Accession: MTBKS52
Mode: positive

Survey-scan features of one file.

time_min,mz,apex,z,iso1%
17.77,722.694,4.3e1,-,-
17.77,693.667,4.3e1,-,-
17.77,525.511,3.6e1,-,-
17.77,612.640,3.0e1,-,-
17.77,545.473,2.8e1,-,-
17.77,406.322,2.8e1,-,-
17.78,651.654,5.6e1,-,-
17.78,669.599,5.1e1,-,-
17.78,686.649,4.9e1,-,-
17.78,573.505,4.4e1,-,-
17.78,694.489,3.7e1,-,-
17.78,570.477,3.4e1,-,-
17.78,521.475,3.3e1,-,-
17.78,519.450,3.0e1,-,-
17.78,512.510,2.9e1,-,-
17.78,366.322,1.7e1,-,-
17.78,526.529,4.8e1,-,-
17.78,559.485,3.9e1,-,-
17.78,546.489,3.8e1,-,-
17.78,273.172,2.6e1,-,-
17.78,503.419,2.4e1,-,-
17.81,463.815,5.2e1,-,-
17.82,389.814,5.2e1,-,-
17.82,121.958,3.2e1,-,-
17.83,158.004,5.5e1,-,-
17.83,183.967,4.9e1,-,-
17.84,240.887,3.7e1,-,-
17.84,130.010,2.9e1,-,-
17.85,124.958,3.1e1,-,-
17.86,359.810,2.0e1,-,-
17.86,456.744,1.6e1,-,-
17.87,140.998,2.9e1,-,-
17.87,166.986,1.6e1,-,-
17.88,353.834,4.3e1,-,-
17.88,139.465,2.1e1,-,-
17.89,353.845,4.2e1,-,-
17.89,348.785,2.2e1,-,-
17.89,133.931,3.9e1,-,-
17.89,429.729,2.3e1,-,-
17.89,129.947,1.8e1,-,-
17.90,201.977,5.1e1,-,-
17.90,174.958,3.9e1,-,-
17.90,293.862,3.1e1,-,-
17.90,127.969,2.2e1,-,-
17.90,479.710,2.1e1,-,-
17.91,160.953,3.0e1,-,-
17.91,175.954,1.4e1,-,-
17.91,108.962,1.4e1,-,-
17.92,420.793,3.3e1,-,-
17.92,126.967,3.3e1,-,-
17.92,187.957,1.5e1,-,-
17.92,386.801,7.4e0,-,-
17.93,270.891,4.7e1,-,-
17.93,172.960,4.6e1,-,-
17.93,434.708,2.1e1,-,-
17.93,204.963,1.4e1,-,-
17.94,262.864,3.3e1,-,-
17.94,538.707,1.0e1,-,-
17.94,494.803,3.2e1,-,-
17.94,137.989,2.8e1,-,-
17.94,127.453,1.6e1,-,-
17.94,148.474,1.4e1,-,-
17.95,117.963,1.6e1,-,-
17.95,136.459,1.3e1,-,-
17.96,263.862,2.4e1,-,-
17.97,304.891,4.1e1,-,-
17.97,512.815,3.0e1,-,-
17.97,183.992,2.2e1,-,-
17.97,146.973,2.0e1,-,-
17.97,151.947,1.3e1,-,-
17.98,110.520,3.4e1,-,-
17.98,318.795,1.6e1,-,-
17.98,208.416,1.1e1,-,-
17.98,122.965,1.1e1,-,-
17.98,134.472,8.1e0,-,-
17.99,170.982,9.8e0,-,-
18.00,275.893,5.8e1,-,-
18.00,263.871,3.6e1,-,-
18.00,163.994,1.9e1,-,-
18.01,201.005,3.1e1,-,-
18.01,260.874,2.6e1,-,-
18.01,103.956,1.2e1,-,-
18.02,259.886,4.9e1,-,-
18.02,131.931,2.3e1,-,-
18.02,597.649,2.0e1,-,-
18.02,102.011,1.7e1,-,-
18.03,304.887,4.4e1,-,-
18.03,117.935,2.6e1,-,-
18.03,140.962,2.6e1,-,-
18.03,137.985,2.2e1,-,-
18.03,537.705,1.1e1,-,-
18.04,117.939,3.7e1,-,-
18.04,185.918,1.6e1,-,-
18.04,180.989,1.3e1,-,-
18.05,301.895,1.1e1,-,-
18.05,478.716,9.1e0,-,-
18.05,259.891,3.9e1,-,-
18.05,126.962,2.3e1,-,-
18.05,109.019,2.0e1,-,-
18.05,509.708,2.0e1,-,-
18.05,270.881,1.8e1,-,-
18.06,105.959,7.8e0,-,-
18.06,102.508,7.1e0,-,-
18.07,242.886,2.1e1,-,-
18.07,285.896,1.9e1,-,-
18.07,230.888,1.6e1,-,-
18.07,148.474,1.2e1,-,-
18.07,125.469,1.0e1,-,-
18.08,480.713,2.8e1,-,-
18.08,238.365,1.8e1,-,-
18.09,304.894,2.5e1,-,-
18.09,454.776,8.1e0,-,-
18.10,140.957,2.2e1,-,-
18.10,184.989,2.1e1,-,-
18.10,217.856,2.1e1,-,-
18.10,176.973,1.2e1,-,-
18.11,127.453,1.2e1,-,-
18.11,305.898,2.2e1,-,-
18.11,130.012,1.1e1,-,-
18.13,100.512,1.9e1,-,-
18.13,786.508,6.1e0,-,-
18.14,115.968,4.2e1,-,-
18.14,318.798,3.5e1,-,-
18.14,234.949,7.1e0,-,-
18.15,303.889,3.7e1,-,-
18.15,156.973,2.9e1,-,-
18.15,218.874,2.0e1,-,-
18.15,193.928,9.1e0,-,-
18.15,100.013,7.1e0,-,-
18.16,253.855,8.1e0,-,-
18.16,223.916,8.1e0,-,-
18.17,117.935,2.7e1,-,-
18.19,115.971,4.2e1,-,-
18.19,270.892,9.4e0,-,-
18.19,127.968,7.1e0,-,-
18.19,278.879,6.1e0,-,-
18.20,100.509,1.7e1,-,-
18.21,480.715,2.3e1,-,-
18.21,288.895,1.1e1,-,-
18.21,597.643,1.1e1,-,-
18.21,110.521,1.1e1,-,-
18.21,213.894,1.0e1,-,-
18.22,145.932,4.1e1,-,-
18.22,304.893,2.4e1,-,-
18.22,225.883,8.1e0,-,-
18.23,125.962,9.1e0,-,-
18.24,171.991,1.4e1,-,-
18.25,144.981,1.2e1,-,-
18.25,361.793,1.1e1,-,-
18.26,217.860,1.5e1,-,-
18.26,248.861,1.4e1,-,-
18.26,293.843,9.1e0,-,-
18.27,159.969,4.8e1,-,-
18.27,235.875,1.8e1,-,-
18.27,275.884,1.5e1,-,-
18.27,101.963,5.8e0,-,-
18.27,305.906,1.6e1,-,-
18.28,171.997,1.3e1,-,-
18.28,365.793,9.1e0,-,-
18.28,435.715,6.1e0,-,-
18.30,159.972,4.9e1,-,-
18.30,141.002,9.7e0,-,-
18.30,247.941,6.4e0,-,-
18.31,117.941,3.5e1,-,-
18.32,126.971,1.7e1,-,-
18.32,100.506,1.5e1,-,-
18.32,131.930,1.0e1,-,-
18.33,143.959,4.9e1,-,-
18.33,184.985,1.4e1,-,-
18.33,157.999,1.4e1,-,-
18.33,135.953,1.1e1,-,-
18.34,100.932,1.5e1,-,-
18.36,102.013,9.1e0,-,-
18.37,293.849,1.2e1,-,-
18.37,107.950,6.6e0,-,-
18.38,365.795,6.1e0,-,-
18.41,158.001,1.7e1,-,-
18.41,275.886,1.3e1,-,-
18.41,412.769,6.1e0,-,-
18.41,183.967,6.1e0,-,-
18.42,186.961,4.3e1,-,-
18.42,156.969,1.4e1,-,-
18.42,218.873,6.1e0,-,-
18.42,525.680,6.1e0,-,-
18.43,130.009,1.2e1,-,-
18.44,287.888,2.5e1,-,-
18.44,410.773,1.2e1,-,-
18.45,145.931,4.4e1,-,-
18.46,186.958,4.1e1,-,-
18.46,163.940,1.5e1,-,-
18.46,102.096,1.0e1,-,-
18.47,276.905,1.0e1,-,-
18.47,101.969,9.1e0,-,-
18.49,142.961,4.5e1,-,-
18.49,111.969,2.3e1,-,-
18.49,291.858,1.0e1,-,-
18.51,408.785,2.4e1,-,-
18.51,300.899,7.1e0,-,-
18.52,114.966,2.4e1,-,-
18.52,451.805,7.1e0,-,-
